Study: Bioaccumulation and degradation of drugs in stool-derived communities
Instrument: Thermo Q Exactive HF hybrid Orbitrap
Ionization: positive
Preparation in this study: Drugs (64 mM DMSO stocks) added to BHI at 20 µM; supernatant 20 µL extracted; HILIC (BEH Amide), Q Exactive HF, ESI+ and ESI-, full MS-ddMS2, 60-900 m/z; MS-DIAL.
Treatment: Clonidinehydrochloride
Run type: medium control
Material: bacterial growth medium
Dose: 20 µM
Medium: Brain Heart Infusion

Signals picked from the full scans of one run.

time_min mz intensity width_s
1.06 449.2371 1.7e6 8
1.06 229.0643 1.1e6 4
1.06 345.1657 9.1e5 7
1.06 185.0710 4.9e5 5
1.07 249.0847 1.5e6 4
1.07 231.0051 1.4e6 8
1.07 229.0502 1.4e6 8
1.07 440.2143 1.2e6 4
1.07 363.0751 1.1e6 5
1.07 473.2607 6.9e5 11
1.07 268.0727 6.7e5 4
1.07 281.0224 5.6e5 3
1.07 359.0358 3.8e5 3
1.08 322.0485 4.5e6 5
1.08 453.1981 3.7e6 3
1.08 331.2060 1.8e6 11
1.08 236.1007 1.2e6 2
1.08 494.1335 6.1e5 8
1.08 229.9578 2.9e6 8
1.08 232.0835 2.0e6 3
1.08 507.1175 1.7e6 3
1.09 89.5072 5.8e5 6
1.09 120.0480 4.7e5 5
1.10 261.0905 2.7e6 5
1.10 126.0551 2.1e6 8
1.10 541.1053 9.6e5 4
1.10 258.1335 7.0e5 15
1.10 167.0816 6.0e5 5
1.10 240.1344 5.5e5 5
1.10 230.0927 5.0e5 3
1.10 222.0795 4.9e5 4
1.10 648.3268 4.6e5 2
1.10 371.2291 3.8e5 10
1.10 198.1237 3.6e6 6
1.10 229.1333 3.0e6 13
1.10 186.1237 2.1e6 6
1.10 438.1984 1.9e6 4
1.10 356.0363 8.5e5 4
1.10 105.0661 7.3e5 6
1.10 158.1288 7.1e5 6
